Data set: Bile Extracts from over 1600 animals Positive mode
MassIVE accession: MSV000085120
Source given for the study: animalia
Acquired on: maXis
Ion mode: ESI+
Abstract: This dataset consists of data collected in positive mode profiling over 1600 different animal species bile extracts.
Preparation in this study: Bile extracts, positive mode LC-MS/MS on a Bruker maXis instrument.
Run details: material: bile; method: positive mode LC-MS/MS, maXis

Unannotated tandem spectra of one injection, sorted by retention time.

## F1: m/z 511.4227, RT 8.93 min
180.170 11
229.168 12
236.240 28
237.243 12
264.263 100
265.279 22
305.242 30
386.338 49
469.349 20
508.369 11

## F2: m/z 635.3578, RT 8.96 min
283.266 8
491.243 8
550.250 37
551.257 28
592.299 100
593.305 57
594.301 12
632.468 9
633.457 7
635.355 66

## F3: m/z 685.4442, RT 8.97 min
184.072 15
219.135 11
235.131 8
275.158 9
277.139 17
295.151 10
305.146 100
306.153 22
317.168 18
347.217 6

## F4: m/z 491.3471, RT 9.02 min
167.994 3
169.001 1
305.148 100
306.152 24
307.159 4
323.131 2
323.166 4
324.160 2
324.231 1
346.179 2

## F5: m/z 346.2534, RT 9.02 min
98.100 3
136.029 3
138.122 3
149.034 7
150.038 4
184.072 7
250.240 3
264.263 6
344.186 2
346.253 100

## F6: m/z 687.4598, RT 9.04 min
184.071 12
209.114 9
235.127 7
275.160 4
277.140 25
305.148 100
306.152 20
323.161 7
343.186 12
346.173 4

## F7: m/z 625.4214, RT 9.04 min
305.149 14
475.996 8
477.982 8
540.005 14
560.264 14
561.268 6
622.027 100
623.030 29
623.313 7
625.419 57

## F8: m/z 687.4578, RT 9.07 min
184.073 12
209.109 5
235.130 7
277.139 23
278.142 4
305.149 100
306.154 28
343.185 13
344.190 4
349.231 4

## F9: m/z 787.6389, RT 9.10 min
184.072 100
185.077 8
405.312 69
406.315 21
423.320 28
424.328 6
446.341 5
542.489 4
543.495 5
666.477 4

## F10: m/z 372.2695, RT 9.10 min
148.022 5
149.033 8
150.038 7
162.036 13
177.052 3
203.056 3
204.094 5
218.100 8
370.304 4
372.267 100

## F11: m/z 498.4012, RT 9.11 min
102.130 10
158.963 15
191.108 33
192.111 8
219.095 10
226.952 8
470.405 56
471.411 22
496.377 7
498.404 100

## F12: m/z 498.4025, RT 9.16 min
190.086 1
191.106 7
220.106 2
226.952 2
233.082 2
470.412 12
471.417 5
495.369 2
496.390 1
498.401 100

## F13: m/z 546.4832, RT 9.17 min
184.891 3
242.122 3
306.140 3
507.341 3
543.324 3
543.404 5
544.184 3
544.271 21
544.409 4
546.481 100

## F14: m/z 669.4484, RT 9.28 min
165.092 4
261.144 10
301.172 41
302.185 7
305.149 100
306.143 11
315.212 6
343.183 5
344.192 7
346.171 5

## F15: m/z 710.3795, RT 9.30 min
117.070 3
135.004 1
163.150 2
184.068 2
301.210 2
305.151 2
360.173 2
707.442 1
708.364 2
710.381 100

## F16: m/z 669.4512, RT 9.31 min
261.144 13
301.174 100
302.182 23
305.149 99
306.153 30
323.154 7
343.187 8
362.214 7
629.373 32
630.364 10

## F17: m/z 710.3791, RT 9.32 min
117.068 1
362.189 1
476.236 1
645.463 3
707.158 1
707.372 1
707.486 1
708.374 3
708.488 1
710.378 100

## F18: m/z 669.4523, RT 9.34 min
273.184 5
301.174 94
302.181 19
305.150 100
306.159 23
311.292 13
323.168 5
346.180 6
629.377 8
666.495 6

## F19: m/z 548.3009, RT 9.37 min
96.094 5
133.098 7
167.998 18
264.269 8
371.252 6
413.340 7
509.373 7
545.254 7
546.279 6
548.298 100

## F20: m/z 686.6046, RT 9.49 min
164.922 7
184.064 4
305.154 4
403.241 5
405.170 4
560.275 5
560.485 5
683.451 4
684.600 8
686.609 100

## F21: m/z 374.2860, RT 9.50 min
122.077 3
122.095 4
125.094 4
242.996 4
249.904 3
260.169 4
277.116 3
283.260 9
372.280 4
374.286 100

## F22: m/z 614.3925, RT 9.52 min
261.142 20
262.147 6
305.149 100
306.153 22
307.164 6
333.236 10
343.184 8
544.251 5
611.454 10
612.440 8

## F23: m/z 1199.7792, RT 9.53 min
226.949 7
352.890 6
362.928 10
642.455 5
725.553 15
727.551 5
1195.562 5
1197.775 6
1199.775 100

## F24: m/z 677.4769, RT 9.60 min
200.953 22
235.130 18
305.150 19
306.149 12
315.227 24
317.246 19
319.259 100
320.264 27
330.276 13
675.481 15

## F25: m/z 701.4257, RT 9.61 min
125.000 6
158.966 4
184.072 100
226.947 6
421.232 5
562.488 5
563.523 4
574.507 4
645.368 31
646.371 14

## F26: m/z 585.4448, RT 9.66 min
158.103 4
158.960 7
175.074 6
244.972 4
321.145 5
421.194 6
421.234 5
529.376 10
582.272 5
585.445 100

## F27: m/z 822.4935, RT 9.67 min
134.993 6
203.049 9
321.137 9
327.225 15
421.230 100
422.181 8
422.246 38
542.245 49
543.257 20
822.491 71

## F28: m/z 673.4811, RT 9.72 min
221.117 12
235.128 8
249.148 4
305.077 4
305.150 100
306.153 20
317.242 4
323.154 5
333.241 3
343.185 11

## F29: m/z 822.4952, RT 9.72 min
216.924 11
226.958 9
321.148 11
421.225 100
422.232 29
542.132 8
542.256 64
543.201 8
543.259 16
822.491 66

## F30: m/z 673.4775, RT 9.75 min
200.941 6
200.955 9
221.111 11
263.167 6
278.164 6
305.149 100
306.146 23
317.242 17
323.139 7
343.186 8
